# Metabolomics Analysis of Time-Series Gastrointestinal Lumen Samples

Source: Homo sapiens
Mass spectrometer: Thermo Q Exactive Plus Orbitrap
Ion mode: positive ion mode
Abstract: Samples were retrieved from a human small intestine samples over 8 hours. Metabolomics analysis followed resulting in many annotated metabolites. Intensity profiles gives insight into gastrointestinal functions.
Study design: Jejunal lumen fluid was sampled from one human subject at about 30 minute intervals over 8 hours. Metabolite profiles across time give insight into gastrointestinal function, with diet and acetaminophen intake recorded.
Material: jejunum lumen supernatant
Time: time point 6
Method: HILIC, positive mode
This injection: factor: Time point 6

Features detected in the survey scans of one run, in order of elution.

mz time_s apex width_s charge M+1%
214.1023 304 1.1e6 96 - -
276.1086 304 1.1e6 3 1 14
304.1399 304 7.0e5 2 - -
540.2453 304 5.9e5 3 1 29
103.1313 304 2.1e5 21 - -
563.3817 305 1.9e6 4 1 42
114.0611 305 8.6e5 1 - -
310.2020 305 6.7e5 3 - -
114.0907 305 5.0e5 4 - -
499.3863 305 1.6e5 3 - -
291.0458 305 3.1e5 3 - -
80.0496 305 2.1e5 7 - -
113.7310 305 2.0e5 3 - -
217.0153 305 1.6e5 4 - -
289.0476 306 7.1e5 4 - -
137.0460 306 1.9e5 4 - -
585.3634 306 1.6e5 3 - -
74.0966 306 1.9e6 6 - -
172.1197 306 1.3e6 4 - -
566.4007 306 7.7e5 5 1 30
231.1416 306 7.6e5 3 - -
228.1228 306 6.0e5 2 - -
294.0646 306 3.8e5 4 - -
125.1076 306 2.0e5 8 - -
118.0823 307 1.8e6 4 - -
136.0485 307 9.8e5 4 - -
175.1386 307 8.7e5 4 - -
139.0673 307 7.7e5 4 - -
84.0810 307 1.0e6 7 - -
210.0768 307 8.3e5 5 - -
292.0664 307 6.9e5 4 - -
92.0371 307 4.4e5 3 - -
295.0854 307 2.9e5 4 - -
234.1604 307 2.7e5 2 - -
60.0811 308 2.5e5 5 - -
446.1777 308 2.4e5 3 - -
350.1454 308 1.1e6 4 1 17
171.0656 308 9.5e5 4 1 15
355.1009 308 8.7e5 3 1 20
378.1769 309 7.7e5 4 1 20
300.1564 309 2.6e5 4 - -
214.1465 309 6.9e5 14 - -
60.0447 310 1.5e6 9 - -
343.2965 310 4.0e5 3 - -
508.3631 311 9.1e5 3 1 44
476.2138 311 4.2e5 3 1 36
472.3433 311 4.0e5 2 1 29
530.3466 311 3.9e5 2 1 34
490.3541 311 2.9e5 3 1 34
330.2284 311 1.8e5 4 - -
481.1694 311 1.8e5 3 - -
624.4427 311 1.6e5 3 1 27
553.4228 311 1.1e6 3 1 36
128.0821 311 9.7e5 3 - -
525.3912 311 7.9e5 3 1 27
621.4239 311 2.0e5 4 - -
223.9887 311 1.8e5 16 - -
72.0809 312 2.0e5 2 - -
105.9540 312 1.9e5 23 - -
566.4191 312 1.6e5 2 - -
198.1773 312 2.1e5 5 - -
551.4071 312 2.1e5 2 - -
203.1394 312 1.9e5 3 - -
88.1123 313 1.8e6 6 - -
111.0919 313 4.6e5 62 - -
167.0708 313 3.5e5 3 - -
364.1612 313 2.7e5 4 - -
369.1165 313 1.9e5 4 - -
495.3804 313 1.6e6 15 1 39
146.9807 313 1.4e6 4 - -
392.1926 313 5.6e5 3 - -
515.3163 313 5.1e5 4 1 30
99.0919 313 2.3e5 3 - -
383.4006 313 2.1e5 4 - -
520.2718 313 7.0e5 3 1 32
543.3476 313 4.1e5 3 1 32
105.0450 313 2.1e5 29 - -
214.1126 313 1.9e5 26 - -
196.1555 313 1.7e5 16 - -
542.2539 313 1.6e5 3 - -
88.1124 314 1.8e6 3 - -
100.1123 314 4.7e5 4 - -
392.2554 314 4.5e5 3 1 27
493.3650 314 3.1e5 3 1 27
508.3768 314 2.8e5 3 1 31
465.3332 314 2.5e5 4 1 18
124.0761 314 2.4e5 4 - -
362.1820 314 1.6e5 3 - -
89.0421 314 3.7e5 3 - -
77.0388 315 1.7e6 6 - -
100.0776 315 1.7e5 4 - -
117.0853 316 2.0e6 2 - -
74.0966 316 1.6e6 14 1 6
60.0448 316 1.1e6 3 - -
431.3853 316 4.8e5 22 - -
505.2668 316 2.4e5 4 1 40
214.0341 316 6.8e5 12 1 10
142.1594 316 2.1e5 25 - -
444.3807 317 1.9e5 10 - -
88.1123 317 1.9e6 2 - -
114.0665 317 1.6e6 4 - -
318.3011 317 1.8e5 3 - -
86.0965 318 6.5e5 1 - -
316.2855 318 3.0e5 3 1 24
84.0810 319 1.1e6 26 - -
203.1393 319 2.5e5 3 - -
86.0966 319 1.1e6 2 - -
717.5919 319 7.7e5 5 1 42
214.1502 319 4.8e5 5 - -
123.9647 319 1.7e5 10 - -
77.0388 320 1.8e6 11 - -
214.1092 320 2.3e5 13 - -
102.0916 320 2.0e5 13 - -
310.1505 320 1.6e5 4 - -
112.0508 320 1.3e6 3 - -
258.1093 320 1.1e6 3 1 14
108.1323 320 8.5e5 1 - -
114.0916 321 3.9e5 46 - -
545.3629 321 3.4e5 3 1 20
522.2872 321 2.4e5 2 - -
482.2946 321 1.8e6 3 1 28
464.2840 321 1.3e6 3 1 37
112.1575 321 8.5e5 3 - -
95.0494 321 5.3e5 38 - -
114.1607 321 2.6e5 4 - -
230.1408 321 2.3e5 10 - -
461.3744 321 2.1e5 3 - -
103.8144 321 2.0e5 2 - -
586.2499 321 2.0e5 2 - -
104.4013 321 1.9e5 2 - -
60.0811 321 1.9e5 4 - -
88.1123 322 2.0e6 5 1 8
60.0447 322 1.3e6 6 - -
105.1043 322 8.2e5 4 - -
438.2987 322 3.2e5 3 - -
478.2996 323 3.7e5 3 - -
88.1123 324 1.9e6 7 1 9
214.0997 324 1.2e6 8 - -
531.3470 324 3.8e5 3 1 35
496.3099 324 2.2e5 2 - -
536.3024 324 1.8e5 2 - -
74.0966 324 1.7e6 7 - -
514.3208 324 5.8e5 2 1 29
121.9665 324 3.4e5 63 - -
214.1092 324 2.5e5 8 - -
146.9807 324 1.5e6 7 - -
79.0214 324 3.5e5 37 - -
243.1345 325 6.8e5 4 1 14
481.3284 325 4.2e5 4 1 36
509.3595 325 2.7e5 3 - -
486.2836 325 2.3e5 3 - -
434.2030 325 2.3e5 3 - -
219.1015 325 2.2e5 5 - -
137.0461 325 1.8e5 3 - -
376.1609 326 1.8e5 3 - -
60.0447 326 1.1e6 3 1 3
568.3412 326 3.6e5 3 1 39
525.3543 326 1.7e5 2 - -
528.3306 326 1.6e5 2 - -
506.3488 327 3.8e5 3 1 43
402.2861 327 3.3e5 2 - -
551.4071 327 2.8e5 2 - -
145.9858 327 1.7e5 8 - -
544.3410 327 1.0e6 3 1 32
197.1024 327 6.9e5 4 - -
546.3574 327 3.0e5 3 1 37
275.1109 327 2.5e5 3 - -
242.1601 327 2.2e5 4 - -
524.3725 327 1.6e5 2 - -
214.1504 328 5.1e5 2 - -
528.3004 328 2.1e5 6 - -
142.0041 328 1.7e5 2 - -
522.3569 328 1.8e6 2 1 29
469.1693 328 6.0e5 3 1 25
214.0315 328 5.8e5 4 - -
492.2449 328 2.8e5 3 1 38
464.2137 328 2.4e5 2 - -
285.1340 328 2.1e5 2 - -
158.1544 328 1.6e5 3 - -
60.0447 329 1.1e6 6 - -
542.3248 329 2.1e5 3 1 38
154.0727 329 1.9e5 3 - -
510.3567 329 1.2e6 3 1 33
499.3043 331 1.0e6 2 - -
481.2940 331 5.0e5 2 - -
550.3880 331 1.9e5 2 - -
595.3507 332 1.2e6 5 1 37
92.0371 332 3.8e5 8 - -
558.3588 332 7.2e5 3 1 33
91.0544 332 5.4e5 2 - -
214.1448 332 5.1e5 4 - -
129.3335 332 4.0e5 2 - -
105.0702 332 3.8e5 2 - -
116.0713 332 3.4e5 2 - -
119.0858 332 1.8e5 4 - -
339.3461 332 1.8e5 9 - -
120.5740 332 1.7e5 2 - -
517.5423 332 1.7e5 2 - -
545.3636 332 2.1e6 4 1 35
129.3305 332 7.1e5 2 - -
